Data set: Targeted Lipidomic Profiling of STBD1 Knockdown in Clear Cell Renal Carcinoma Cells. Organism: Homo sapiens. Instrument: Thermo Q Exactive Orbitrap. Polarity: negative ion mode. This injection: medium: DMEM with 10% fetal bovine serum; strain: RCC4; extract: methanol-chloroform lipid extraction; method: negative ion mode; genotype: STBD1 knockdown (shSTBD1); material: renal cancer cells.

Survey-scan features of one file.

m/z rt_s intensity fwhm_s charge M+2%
227.165 1007 1.9e4 48 - -
254.926 1007 1.6e4 17 - -
281.212 1007 1.6e4 40 - -
385.953 1007 1.6e4 22 - -
221.082 1007 1.2e4 53 - -
378.918 1008 1.2e5 13 - -
367.907 1008 7.8e4 11 - -
242.176 1008 6.1e4 58 1 -
221.024 1008 5.2e4 14 - -
1136.899 1008 4.5e4 9 1 31
453.926 1008 3.3e4 26 1 -
701.513 1008 3.1e4 130 1 -
247.983 1008 2.3e4 21 - -
220.101 1008 2.3e4 14 - -
267.848 1008 2.2e4 170 - -
267.197 1008 1.9e4 212 - -
332.922 1008 1.7e4 27 - -
269.176 1008 1.6e4 94 - -
1086.883 1010 6.5e4 6 1 32
338.198 1010 5.3e4 14 - -
229.874 1010 5.1e4 153 - -
230.049 1010 2.6e4 13 - -
385.939 1010 2.6e4 32 1 -
299.961 1010 1.7e4 48 - -
233.154 1010 1.6e4 136 - -
1112.899 1010 1.6e4 8 1 -
297.207 1010 1.6e4 230 - -
317.966 1010 1.5e4 42 - -
405.268 1010 1.3e4 112 - -
238.931 1011 1.4e5 263 - -
361.163 1011 1.0e5 27 - -
221.154 1011 6.9e4 297 - -
240.929 1011 5.2e4 137 - -
267.160 1011 1.3e4 32 - -
289.129 1011 1.2e4 66 - -
378.154 1013 2.8e4 80 - -
214.145 1013 1.4e4 90 - -
562.824 1015 1.5e4 53 - -
359.208 1015 1.3e4 79 - -
706.813 1016 3.2e4 97 - -
594.843 1016 2.5e4 48 - -
564.821 1016 1.6e4 29 - -
507.814 1016 1.3e4 8 - -
582.881 1018 3.4e4 48 - -
792.861 1018 2.4e4 14 - -
640.840 1018 1.9e4 24 - -
494.836 1018 1.7e4 46 - -
842.787 1018 1.5e4 59 - -
784.830 1018 1.4e4 10 - -
731.834 1018 1.3e4 86 - -
647.860 1018 1.3e4 24 - -
656.886 1020 6.8e4 77 - -
850.820 1020 1.8e4 16 - -
630.792 1020 1.2e4 8 - -
714.844 1021 5.6e4 73 - -
782.832 1021 3.2e4 72 - -
718.855 1021 1.5e4 42 - -
721.805 1021 1.3e4 37 - -
919.710 1023 4.0e4 19 1 45
458.868 1023 2.2e4 174 - -
650.868 1023 2.1e4 34 - -
860.848 1023 1.2e4 48 - -
1114.914 1024 3.6e4 8 - -
220.147 1026 2.5e4 45 - -
457.317 1026 1.7e4 46 - -
312.885 1026 1.3e4 10 - -
236.105 1028 9.4e4 284 - -
367.264 1028 7.5e4 138 1 -
269.155 1028 6.8e4 249 - -
339.233 1028 6.6e4 245 - -
271.155 1028 1.6e4 19 - -
448.839 1028 1.4e4 62 - -
514.164 1028 1.3e4 70 - -
339.201 1029 2.0e4 13 - -
774.800 1031 2.2e4 75 - -
371.839 1031 1.4e4 11 - -
708.827 1031 1.2e4 37 - -
511.885 1032 1.7e4 89 - -
832.759 1032 1.5e4 93 - -
643.851 1032 1.4e4 27 - -
772.803 1034 3.1e4 69 - -
224.880 1034 1.3e4 18 - -
272.231 1034 1.3e4 119 - -
340.236 1036 1.9e4 48 - -
358.861 1036 1.4e4 85 - -
840.790 1037 1.8e4 62 - -
575.863 1037 1.6e4 46 - -
272.096 1037 1.3e4 19 - -
830.762 1040 1.6e4 67 - -
426.848 1042 1.4e4 72 - -
562.149 1044 1.6e4 77 - -
662.830 1045 1.6e4 62 - -
820.733 1045 1.4e4 22 - -
652.802 1047 1.5e4 37 - -
216.879 1047 1.3e4 62 - -
565.835 1047 1.2e4 11 - -
214.783 1048 2.3e4 142 - -
284.174 1050 1.6e4 56 - -
331.177 1050 1.3e4 238 - -
209.082 1052 1.3e4 25 - -
